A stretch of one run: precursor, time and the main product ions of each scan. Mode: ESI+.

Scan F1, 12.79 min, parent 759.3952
184.0756 <4746>
276.2699 <9999>
297.1124 <2673>
300.2873 <2304>
558.5164 <2903>
576.5353 <5898>
577.5478 <2856>
691.3247 <3225>
738.5875 <8525>
759.3990 <3962>

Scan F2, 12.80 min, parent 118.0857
97.0098 <594>
102.9515 <388>
118.0865 <9999>

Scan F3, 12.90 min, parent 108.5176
98.0142 <9999>

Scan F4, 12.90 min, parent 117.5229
76.9302 <9999>
94.9418 <4090>
100.0353 <5682>

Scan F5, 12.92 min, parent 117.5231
76.9324 <8151>
79.9409 <7778>
93.9424 <9999>

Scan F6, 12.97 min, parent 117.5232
75.9454 <9999>

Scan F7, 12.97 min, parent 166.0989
83.0596 <3550>
124.0861 <7299>
125.0838 <1184>
126.0886 <2105>
139.1218 <2105>
147.0891 <1513>
148.0547 <1841>
148.0884 <2105>
149.0847 <1316>
166.0998 <9999>

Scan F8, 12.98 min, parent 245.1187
107.9549 <954>
110.9585 <989>
133.9851 <1272>
162.9114 <1201>
170.1223 <989>
176.0642 <883>
187.0424 <989>
189.0569 <954>
219.9091 <883>
245.1202 <9999>

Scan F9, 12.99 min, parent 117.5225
75.0526 <9459>
104.9979 <9999>
112.9522 <3513>

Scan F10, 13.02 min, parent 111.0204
88.0059 <2212>
89.0012 <2165>
93.0192 <529>
97.0098 <9999>
100.0140 <2352>
101.0082 <405>
106.0159 <8817>
107.0136 <1620>
109.0175 <1168>
111.0205 <2461>

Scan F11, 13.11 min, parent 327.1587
90.9796 <1731>
158.9647 <1423>
235.8970 <2578>
237.9089 <1654>
238.8827 <1615>
251.9122 <1769>
261.8966 <5463>
279.9071 <2461>
287.9031 <1461>
327.1553 <9999>

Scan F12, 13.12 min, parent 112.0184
88.0027 <2376>
89.0036 <2158>
97.0090 <9999>
98.0065 <6869>
106.0147 <7821>
107.0114 <2929>
108.0065 <1010>
109.0180 <1999>
110.0137 <1881>
112.0172 <1445>

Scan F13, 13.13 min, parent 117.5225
75.0565 <9999>
76.9334 <4241>

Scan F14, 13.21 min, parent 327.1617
158.9623 <3999>
210.8862 <2273>
233.9014 <4272>
238.8830 <2136>
251.9117 <3000>
256.8869 <1909>
261.8956 <9999>
279.9088 <5136>
284.9173 <2546>
327.1581 <9999>

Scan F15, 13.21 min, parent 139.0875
80.9474 <1953>
84.0807 <3217>
116.9707 <6092>
121.0749 <2298>
134.9828 <2068>
139.0892 <9999>

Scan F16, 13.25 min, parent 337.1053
83.0863 <1224>
97.0981 <898>
110.0709 <1183>
125.0676 <1102>
176.0327 <1020>
189.0588 <1020>
190.9067 <1020>
234.1472 <1020>
335.1556 <1102>
337.1038 <9999>

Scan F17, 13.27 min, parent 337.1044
107.9660 <732>
159.9671 <806>
202.0933 <879>
208.9139 <1025>
259.0748 <1245>
276.1521 <842>
283.0768 <732>
307.9363 <806>
335.1987 <732>
337.1042 <9999>

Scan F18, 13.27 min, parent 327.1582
90.9761 <2146>
116.9712 <2103>
228.8999 <2318>
251.9094 <2617>
261.8950 <6010>
263.8958 <2531>
279.9091 <2661>
281.9026 <2103>
284.9063 <3261>
327.1608 <9999>

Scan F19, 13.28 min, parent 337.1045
80.9478 <719>
82.9452 <655>
111.9880 <529>
159.8007 <655>
184.8899 <634>
254.9833 <550>
288.8712 <444>
314.9600 <846>
319.0411 <465>
337.1046 <9999>

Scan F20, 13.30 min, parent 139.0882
80.9496 <2838>
97.0472 <3457>
98.0574 <2468>
98.0726 <3208>
116.9708 <9999>
117.9821 <2838>
119.9562 <4320>

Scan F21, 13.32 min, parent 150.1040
80.9464 <992>
108.8998 <579>
109.0741 <937>
135.0549 <551>
136.0974 <661>
150.1035 <9999>

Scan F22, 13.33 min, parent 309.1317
83.0864 <948>
97.1019 <1594>
158.9653 <1207>
224.0993 <948>
225.1643 <948>
256.8595 <862>
277.0511 <862>
291.9099 <862>
307.2295 <862>
309.1282 <9999>

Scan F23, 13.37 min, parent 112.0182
78.9997 <939>
79.9968 <734>
88.0037 <5048>
97.0095 <9999>
98.0054 <3413>
100.0150 <1211>
106.0147 <7865>
107.0132 <3840>
109.0179 <1467>
110.0148 <1826>

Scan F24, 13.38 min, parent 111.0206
88.0029 <5014>
97.0094 <5371>
98.0077 <3095>
101.0427 <921>
101.9925 <1432>
106.0144 <9999>
107.0115 <3044>
108.0118 <1048>
109.0194 <3835>
111.0196 <793>

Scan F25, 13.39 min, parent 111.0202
88.0047 <2263>
89.0024 <638>
97.0098 <9999>
98.0073 <600>
104.0170 <677>
106.0143 <3501>
107.0131 <1180>
108.0287 <832>
109.0182 <2900>
111.0195 <3442>

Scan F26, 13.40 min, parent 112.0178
88.0042 <3525>
97.0089 <9999>
97.1152 <825>
98.0063 <6430>
100.0113 <1031>
101.0145 <742>
106.0145 <4680>
107.0122 <1897>
109.0201 <1918>
110.0127 <1793>

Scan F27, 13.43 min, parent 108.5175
92.9508 <2791>
97.0093 <6511>
98.4350 <3720>
99.5340 <5817>
99.8469 <3488>
108.5214 <9999>

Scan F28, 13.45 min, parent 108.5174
82.0279 <5659>
99.5154 <7543>
100.5109 <8114>
108.5184 <9999>

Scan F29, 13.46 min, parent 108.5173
108.0739 <3213>
108.5121 <9999>

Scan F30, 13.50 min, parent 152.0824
82.9444 <1135>
112.0609 <828>
123.0889 <767>
125.0763 <460>
152.0804 <9999>

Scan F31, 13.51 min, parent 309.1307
90.9765 <748>
141.0774 <787>
170.9607 <1023>
174.9416 <590>
248.1809 <669>
266.2867 <1575>
270.2812 <984>
270.3099 <984>
271.8690 <1063>
309.1284 <9999>

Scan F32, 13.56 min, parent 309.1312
80.9493 <1374>
175.0350 <1000>
184.8896 <750>
224.1450 <1459>
241.1031 <792>
241.9918 <875>
271.1436 <875>
294.2347 <833>
297.1721 <1208>
309.1316 <9999>

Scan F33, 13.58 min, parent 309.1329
80.9468 <1478>
89.0563 <934>
138.9085 <1167>
164.1534 <1012>
179.1194 <1401>
190.9090 <1595>
205.1408 <1167>
250.9211 <1206>
254.8607 <1206>
309.1313 <9999>

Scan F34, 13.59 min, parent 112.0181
88.0047 <2834>
89.0014 <1359>
97.0098 <9999>
98.0071 <4177>
99.0073 <1409>
106.0144 <3803>
107.0129 <1799>
108.9968 <866>
109.0189 <2462>
110.0157 <2003>

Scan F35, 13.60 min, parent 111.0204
78.9974 <1785>
88.0054 <3177>
89.0012 <1928>
96.9866 <2500>
97.0083 <9999>
98.0070 <3427>
100.0124 <1071>
106.0140 <7961>
109.0025 <1071>
111.0197 <4105>

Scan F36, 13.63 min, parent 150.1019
80.9465 <601>
82.9472 <601>
110.0724 <1716>
111.0168 <1545>
111.0671 <729>
124.0927 <1803>
133.0720 <515>
150.1051 <9999>

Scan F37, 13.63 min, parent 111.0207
78.9977 <784>
88.0049 <2189>
97.0092 <9999>
98.0058 <898>
100.0146 <1544>
101.0104 <829>
106.0149 <3203>
107.0123 <1106>
109.0183 <2074>
111.0226 <853>

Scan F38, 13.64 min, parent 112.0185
88.0041 <4804>
89.0017 <1213>
97.0095 <9999>
98.0092 <3684>
98.0442 <709>
99.0042 <801>
106.0149 <8261>
107.0117 <3181>
109.0207 <824>
112.0182 <1418>

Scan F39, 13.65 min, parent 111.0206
78.9983 <2046>
88.0046 <4480>
88.9411 <1006>
96.0102 <1006>
97.0088 <5810>
98.0084 <3506>
100.0120 <2208>
106.0139 <9999>
107.0067 <1071>
109.0161 <1299>

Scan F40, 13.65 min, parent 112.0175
83.0580 <868>
88.0055 <3657>
95.0620 <684>
97.0093 <9999>
97.1185 <895>
98.0086 <4316>
100.0112 <1605>
106.0149 <9579>
109.0176 <3369>
112.0181 <1105>

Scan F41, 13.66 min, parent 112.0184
88.0047 <3693>
89.0036 <2585>
95.0746 <1305>
97.0094 <9999>
98.0068 <4655>
100.0129 <3029>
106.0136 <6157>
107.0134 <4235>
109.0198 <2118>
110.0154 <1133>

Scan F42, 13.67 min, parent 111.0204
79.8778 <675>
88.0021 <2607>
89.0040 <1196>
97.0096 <9569>
97.0798 <583>
98.0083 <2239>
100.0148 <1872>
106.0137 <9999>
107.0123 <2178>
109.0232 <2270>

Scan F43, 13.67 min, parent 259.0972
90.9769 <2059>
189.0538 <1316>
201.0649 <1019>
205.0476 <1571>
217.0465 <934>
217.0992 <955>
229.0368 <998>
241.0845 <976>
243.0578 <1232>
259.0939 <9999>

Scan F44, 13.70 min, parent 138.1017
99.0916 <550>
111.0897 <1079>
116.9640 <352>
119.0623 <550>
120.0576 <749>
120.0823 <859>
121.0763 <507>
123.0544 <485>
138.1022 <9999>

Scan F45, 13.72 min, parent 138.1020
80.9389 <571>
96.0469 <571>
97.0743 <543>
109.9148 <326>
121.0509 <516>
122.0733 <761>
126.9671 <408>
136.0513 <707>
138.1040 <9999>

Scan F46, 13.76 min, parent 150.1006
82.9468 <612>
110.0660 <1157>
110.0856 <782>
124.0864 <1088>
133.0791 <748>
136.0983 <850>
150.1023 <9999>

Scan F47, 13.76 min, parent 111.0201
87.9992 <2314>
89.0019 <1988>
97.0092 <9999>
98.0075 <920>
100.0076 <1483>
101.0115 <1810>
106.0146 <3708>
107.0143 <1781>
109.0199 <2790>
111.0224 <1958>

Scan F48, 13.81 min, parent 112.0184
87.9885 <948>
88.0037 <3591>
89.0023 <2241>
97.0093 <9999>
98.0075 <3735>
100.0104 <1466>
101.9192 <1120>
106.0155 <5029>
107.0164 <2988>
109.0188 <5229>

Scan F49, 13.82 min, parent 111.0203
88.0039 <4710>
89.0015 <1559>
96.9787 <1288>
97.0066 <9999>
98.0050 <1085>
102.9605 <746>
106.0153 <4983>
109.0212 <1118>
111.0220 <3865>

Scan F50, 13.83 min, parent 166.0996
83.0622 <1939>
107.9672 <1103>
123.0942 <1064>
124.0294 <798>
124.0901 <5170>
125.0813 <875>
139.0845 <875>
148.0829 <1521>
149.0898 <1483>
166.0981 <9999>

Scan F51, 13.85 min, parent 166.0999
109.0754 <559>
122.0825 <583>
123.1197 <653>
124.0878 <4707>
125.0808 <1678>
126.0814 <653>
137.0377 <792>
148.0721 <792>
150.0605 <746>
166.0982 <9999>

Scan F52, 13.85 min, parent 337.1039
80.9489 <1424>
133.0762 <668>
190.8941 <668>
203.0561 <872>
240.0868 <814>
316.9975 <814>
327.2568 <1250>
335.1616 <872>
335.1981 <843>
337.1018 <9999>

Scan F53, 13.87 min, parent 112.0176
88.0060 <3298>
88.9976 <1741>
89.9860 <586>
97.0094 <9999>
98.0070 <2942>
106.0140 <5468>
106.9340 <601>
107.0106 <1248>
109.0200 <955>
110.0169 <1017>

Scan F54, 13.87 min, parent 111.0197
78.9995 <1985>
88.0058 <4553>
97.0102 <9999>
97.0396 <739>
97.0672 <1284>
99.0040 <1128>
106.0144 <8717>
107.0146 <3813>
109.0195 <6616>
111.0178 <1090>

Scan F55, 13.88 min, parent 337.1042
125.1164 <415>
134.1009 <351>
140.0667 <351>
169.8792 <510>
190.8961 <446>
200.8438 <383>
232.1296 <415>
254.8340 <319>
335.1258 <431>
337.1049 <9999>

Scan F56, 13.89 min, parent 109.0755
80.9402 <392>
87.0063 <645>
88.0057 <691>
97.0085 <737>
99.0087 <714>
106.0138 <576>
109.0749 <9999>

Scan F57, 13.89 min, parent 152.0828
82.9449 <984>
83.0603 <1398>
94.0531 <1398>
110.0702 <2228>
118.9643 <777>
135.0901 <1450>
136.0478 <1398>
152.0857 <9999>

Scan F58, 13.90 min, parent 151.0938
82.9432 <912>
98.0642 <912>
107.9652 <782>
109.0784 <782>
118.9681 <651>
124.0778 <814>
132.0534 <1140>
134.0777 <1042>
136.0490 <1075>
151.0970 <9999>

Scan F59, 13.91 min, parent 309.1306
82.9427 <1042>
97.0972 <1138>
141.9371 <1232>
171.0241 <1138>
172.9832 <1848>
225.8725 <1374>
226.0962 <1374>
263.8835 <1659>
267.0929 <1185>
309.1309 <9999>

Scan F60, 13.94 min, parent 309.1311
80.9420 <6998>
82.9432 <9249>
175.9507 <5750>
180.0011 <7997>
205.0592 <6998>
240.9686 <7997>
243.9474 <5497>
268.3105 <5999>
288.8462 <9999>
307.1134 <5999>

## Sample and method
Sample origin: Citrus sinensis
MS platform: maXis 4G
Preparation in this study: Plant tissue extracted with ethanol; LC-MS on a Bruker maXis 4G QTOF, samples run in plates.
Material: Roots
Strain: Parson Brown
Genotype: rootstock: Sour Orange
Health: Survivor
Hlb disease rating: 2
Dataset: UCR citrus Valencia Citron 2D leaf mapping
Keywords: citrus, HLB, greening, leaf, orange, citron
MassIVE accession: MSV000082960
